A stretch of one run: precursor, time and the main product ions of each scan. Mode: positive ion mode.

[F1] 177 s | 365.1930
mz: 54.0564, 84.0809, 136.0619, 193.0117, 347.9176, 365.1938
Abund: 4, 7, 11, 5, 5, 100

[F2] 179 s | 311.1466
mz: 176.1974, 181.0237, 261.9478, 293.1829, 293.7757, 311.1459
Abund: 10, 19, 12, 12, 11, 100

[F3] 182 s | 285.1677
mz: 70.0654, 81.0700, 130.0354, 180.1013, 202.1585, 213.1157, 224.1427, 285.1671
Abund: 5, 8, 6, 6, 9, 5, 7, 100

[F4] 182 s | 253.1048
mz: 69.0704, 81.0697, 87.9647, 103.0789, 119.0853, 121.1013, 169.1030, 179.0716, 235.1789, 253.1052
Abund: 6, 5, 3, 4, 3, 3, 3, 3, 6, 100

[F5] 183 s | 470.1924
mz: 63.0416, 230.1271, 287.1013, 333.1077, 344.2415, 452.1820, 453.1861, 470.1919
Abund: 6, 6, 8, 40, 6, 54, 9, 100

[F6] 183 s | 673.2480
mz: 163.0602, 283.1048, 310.1320, 311.0997, 342.1191, 343.1264, 344.1306
Abund: 22, 4, 3, 3, 26, 100, 15

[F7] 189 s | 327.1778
mz: 70.0656, 81.0699, 84.0809, 86.0600, 88.0761, 95.9332, 170.0966, 197.1955, 283.1245, 327.1775
Abund: 5, 5, 4, 5, 7, 5, 5, 6, 6, 100

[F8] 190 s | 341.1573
mz: 73.0135, 73.0286, 89.0598, 97.0285, 209.0779, 260.1647, 313.2137, 322.2019, 323.1452, 324.2167, 341.1568
Abund: 5, 5, 8, 5, 6, 8, 5, 8, 13, 7, 100

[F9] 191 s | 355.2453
mz: 64.9292, 76.0511, 77.9733, 133.0644, 145.0970, 329.0697, 355.2455
Abund: 5, 5, 5, 8, 6, 8, 100

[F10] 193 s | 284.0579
mz: 72.9373, 91.0544, 107.0491, 119.0493, 123.0443, 131.0493, 145.0646, 151.9772, 165.0183, 173.0596, 179.0857, 184.1128, 187.0057, 197.0955, 207.0797, 210.0673, 221.0964, 225.0209, 225.0912, 239.1068, 243.0313, 243.1127, 249.0912, 261.0421, 262.0456, 267.1018, 267.1303, 279.0517
Abund: 4, 3, 16, 5, 3, 4, 10, 4, 4, 5, 5, 3, 9, 7, 13, 4, 12, 7, 37, 5, 9, 3, 24, 100, 4, 49, 3, 4

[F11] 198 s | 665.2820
mz: 61.0565, 74.0615, 82.0148, 112.0743, 140.0703, 148.0759, 257.1284, 261.1228, 303.1338, 317.1495, 320.1351, 335.1600, 336.1628
Abund: 3, 3, 3, 3, 6, 4, 4, 6, 18, 6, 4, 100, 19

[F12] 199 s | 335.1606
mz: 52.9284, 110.8777, 174.9609, 210.1132, 218.1546, 236.1647, 242.1048, 243.1134, 260.1168, 261.1226, 273.1227, 274.1264, 275.1388, 302.1251, 303.1332, 318.2425, 319.1302, 320.1344, 335.1572
Abund: 5, 6, 7, 26, 13, 12, 7, 7, 11, 17, 10, 12, 11, 14, 21, 10, 10, 29, 100

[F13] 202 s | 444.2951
mz: 69.0704, 79.0543, 84.0810, 95.0854, 101.0597, 105.0694, 109.1000, 112.0758, 116.9509, 118.0864, 121.1009, 125.0961, 158.1169, 236.1664, 244.1547, 252.8083, 258.1707, 288.8098, 302.1961, 344.2067, 426.2841, 444.3000
Abund: 5, 8, 7, 8, 12, 7, 6, 9, 6, 36, 7, 6, 7, 8, 15, 7, 10, 6, 7, 7, 15, 100

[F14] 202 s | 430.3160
mz: 79.9708, 86.0600, 102.0911, 104.0709, 118.0864, 133.0649, 134.1521, 205.9731, 209.0786, 238.1790, 288.0834, 367.0529, 430.3183
Abund: 5, 15, 7, 10, 15, 8, 8, 7, 8, 10, 8, 7, 100

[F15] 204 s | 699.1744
mz: 59.9752, 191.8857, 193.0446, 231.0331, 249.0443, 325.0747, 326.0764, 343.0853, 344.0874, 361.0960, 361.1720, 369.0645, 370.0685, 387.0753, 388.0790, 507.0920, 642.9620
Abund: 2, 3, 3, 3, 7, 39, 4, 39, 4, 3, 5, 81, 8, 100, 10, 3, 3

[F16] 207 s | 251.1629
mz: 54.0025, 79.0543, 81.0338, 81.0699, 90.9820, 91.0543, 93.0700, 95.0856, 98.0602, 109.0650, 121.0650, 121.1011, 123.0807, 131.0859, 135.0805, 145.1012, 149.0970, 187.1480, 193.0832, 205.1593, 224.0912, 233.1530, 251.1626
Abund: 4, 6, 6, 13, 6, 6, 9, 9, 6, 5, 7, 6, 7, 10, 7, 11, 5, 7, 8, 7, 6, 14, 100

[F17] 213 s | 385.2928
mz: 74.0931, 83.9943, 84.0808, 102.0912, 123.0416, 272.1848, 278.7183, 385.2928
Abund: 1, 1, 2, 2, 2, 2, 1, 100

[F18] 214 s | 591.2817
mz: 140.0704, 148.0756, 157.1295, 245.1280, 257.1286, 259.1456, 261.1235, 270.8941, 287.1388, 303.1338, 305.1487, 321.1443
Abund: 13, 23, 7, 15, 9, 6, 17, 7, 81, 61, 70, 100

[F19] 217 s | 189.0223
mz: 56.9653, 81.0702, 84.9595, 91.0544, 95.0854, 105.0701, 107.0253, 117.0699, 119.0852, 121.1008, 133.1012, 145.0410, 146.0607, 147.1172, 154.0462, 159.0806, 161.1324, 162.0552, 171.1162, 189.0224
Abund: 100, 3, 2, 3, 4, 4, 2, 2, 3, 3, 4, 13, 3, 2, 7, 3, 2, 9, 5, 5

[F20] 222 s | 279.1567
mz: 53.9204, 81.0702, 81.0769, 93.0703, 105.0693, 107.0851, 125.9242, 133.9007, 149.0232, 149.9185, 164.9823, 261.1476, 279.1562
Abund: 5, 6, 6, 7, 8, 5, 6, 8, 14, 6, 6, 8, 100

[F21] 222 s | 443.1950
mz: 160.0970, 188.1285, 203.0579, 241.0746, 242.0779, 259.0853, 260.0886, 277.0960, 277.1272, 278.0999, 302.1945, 372.2354, 443.1952
Abund: 8, 3, 2, 31, 2, 100, 8, 77, 3, 4, 2, 2, 41

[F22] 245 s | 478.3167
mz: 53.9694, 80.0057, 80.8759, 101.8497, 145.9329, 175.1125, 306.2054, 343.2106, 409.7968, 466.7442, 478.3173
Abund: 3, 3, 3, 3, 3, 3, 22, 4, 3, 3, 100

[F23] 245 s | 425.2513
mz: 59.8929, 81.0701, 88.0793, 95.0852, 105.0696, 119.0854, 141.9854, 161.1332, 173.1321, 187.1480, 383.0679, 407.2962, 423.1637, 425.2514
Abund: 2, 6, 3, 4, 5, 7, 3, 4, 4, 5, 3, 4, 3, 100

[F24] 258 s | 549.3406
mz: 227.1536, 271.1443, 285.1587, 299.1754, 300.1830, 301.1869, 357.7983, 424.2580, 425.2681, 426.2683, 549.3433
Abund: 2, 2, 4, 33, 100, 10, 2, 8, 9, 3, 25

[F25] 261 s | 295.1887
mz: 69.0701, 81.0700, 83.0858, 93.0699, 95.0854, 99.0802, 105.0700, 107.0856, 109.1013, 110.0680, 121.1011, 123.0416, 135.1171, 147.1165, 167.1066, 207.0991, 251.1403, 277.2153, 295.1873
Abund: 15, 14, 13, 7, 13, 8, 8, 12, 9, 5, 11, 7, 9, 10, 7, 6, 5, 17, 100

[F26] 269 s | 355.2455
mz: 97.1012, 132.8646, 143.1064, 145.1014, 271.8050, 355.2455
Abund: 17, 8, 11, 7, 8, 100

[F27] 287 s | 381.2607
mz: 74.9915, 109.1015, 123.0417, 177.0210, 302.8487, 311.1187, 317.2081, 381.2620
Abund: 6, 8, 9, 7, 6, 6, 29, 100

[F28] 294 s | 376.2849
mz: 68.9455, 113.9934, 197.0779, 310.8502, 376.2846
Abund: 5, 7, 6, 7, 100

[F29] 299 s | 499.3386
mz: 64.9317, 89.0741, 93.0912, 123.0416, 314.9692, 339.2459, 499.3398
Abund: 3, 3, 3, 7, 3, 3, 100

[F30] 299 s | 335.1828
mz: 225.8435, 267.1643, 335.1826
Abund: 1, 1, 100

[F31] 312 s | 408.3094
mz: 91.0542, 124.0016, 159.1173, 173.1321, 217.9695, 403.8825, 408.3142
Abund: 6, 6, 8, 7, 7, 7, 100

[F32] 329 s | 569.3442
mz: 127.0003, 135.0219, 187.0075, 202.8833, 401.9963, 465.3338, 466.3375, 487.7126, 569.3444
Abund: 46, 6, 7, 7, 8, 99, 22, 7, 100

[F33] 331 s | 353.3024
mz: 230.1409, 320.0894, 353.3028
Abund: 9, 8, 100

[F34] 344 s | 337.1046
mz: 79.9559, 337.1043
Abund: 3, 100

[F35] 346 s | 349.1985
mz: 65.9532, 171.8400, 237.0363, 294.9867, 320.9533, 349.1988
Abund: 5, 5, 5, 5, 5, 100

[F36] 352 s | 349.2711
mz: 70.9925, 76.0288, 291.1594, 349.2707
Abund: 4, 5, 7, 100

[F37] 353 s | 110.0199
mz: 67.0546, 72.9373, 77.9989, 81.0701, 86.0062, 87.0041, 88.0043, 90.9477, 96.0093, 97.0096
Abund: 5, 3, 8, 3, 2, 100, 4, 3, 10, 3

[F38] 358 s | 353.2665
mz: 75.0531, 84.1211, 123.0415, 126.1567, 353.2652
Abund: 10, 10, 16, 12, 100

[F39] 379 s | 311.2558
mz: 81.0700, 83.0855, 91.0539, 95.0857, 120.9184, 123.0419, 150.0468, 161.0740, 196.7660, 237.1109, 279.2321, 287.9368, 311.2557
Abund: 15, 17, 6, 16, 6, 16, 7, 7, 6, 9, 11, 7, 100

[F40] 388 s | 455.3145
mz: 70.0854, 81.0697, 95.0856, 101.0678, 104.8476, 109.1016, 121.1016, 123.0422, 123.1155, 133.1013, 135.1175, 175.1482, 202.0493, 275.1688, 288.1218, 389.0628, 455.3118
Abund: 7, 8, 9, 7, 7, 9, 8, 7, 8, 13, 9, 8, 8, 8, 8, 9, 100

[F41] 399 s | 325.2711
mz: 102.9271, 123.0415, 181.0685, 237.1087, 247.8359, 325.2712
Abund: 4, 8, 5, 8, 6, 100

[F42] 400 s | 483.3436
mz: 58.9851, 59.9989, 69.9589, 82.0649, 89.0600, 103.0389, 123.0413, 136.9918, 171.0989, 353.1293, 457.6684, 483.3431
Abund: 3, 4, 3, 4, 8, 12, 5, 4, 4, 5, 5, 100

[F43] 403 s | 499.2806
mz: 53.9757, 409.2141, 499.2793
Abund: 5, 8, 100

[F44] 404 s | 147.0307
mz: 64.9276, 91.0541, 97.0077, 105.0698, 119.0854, 122.0189, 123.9643, 124.0149, 130.0286, 142.0255, 147.0306
Abund: 4, 3, 3, 5, 4, 6, 19, 100, 2, 14, 5

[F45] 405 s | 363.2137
mz: 90.9766, 158.9642, 177.2043, 363.2141
Abund: 19, 5, 4, 100

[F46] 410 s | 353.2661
mz: 50.9326, 108.0509, 123.0422, 197.1093, 225.7444, 353.2662
Abund: 6, 7, 12, 7, 6, 100

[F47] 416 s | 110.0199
mz: 67.0546, 72.9374, 77.9989, 79.0546, 81.0700, 86.0065, 87.0041, 88.0043, 90.9477, 96.0093, 97.0095
Abund: 9, 3, 7, 3, 5, 2, 100, 5, 2, 13, 5

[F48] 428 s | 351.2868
mz: 83.1107, 87.9868, 123.0419, 131.0153, 138.8432, 146.0001, 272.3257, 293.1363, 351.2867
Abund: 5, 5, 7, 6, 6, 7, 6, 15, 100

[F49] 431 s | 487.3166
mz: 51.6822, 66.7322, 80.4751, 112.4353, 140.4698, 243.7980, 244.4632, 350.6264
Abund: 59, 63, 68, 73, 100, 83, 84, 88

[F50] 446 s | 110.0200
mz: 67.0546, 72.9374, 77.9990, 81.0701, 87.0041, 88.0042, 90.9477, 96.0093, 97.0095
Abund: 5, 3, 8, 4, 100, 11, 3, 12, 7

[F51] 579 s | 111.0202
mz: 55.0548, 69.0451, 70.0404, 85.9330, 93.0444, 93.0699, 94.8847, 97.0099
Abund: 96, 96, 56, 58, 62, 100, 71, 90

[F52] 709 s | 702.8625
mz: 51.0416, 90.9766, 112.8926, 158.9641, 203.8071, 226.9515, 261.8938, 362.9252, 403.2971, 459.6922
Abund: 2, 49, 3, 43, 3, 100, 4, 14, 3, 4

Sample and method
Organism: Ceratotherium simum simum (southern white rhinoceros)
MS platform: Q Exactive
Method: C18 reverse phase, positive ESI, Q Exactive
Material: feces
Latitude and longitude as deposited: 32.88 N, 117.23 W
Sex: female
Extract: methanol-water (1:1)
Setting: zoo
Health: healthy
Title: SD Zoo - Rhino fecal samples 2019
Repository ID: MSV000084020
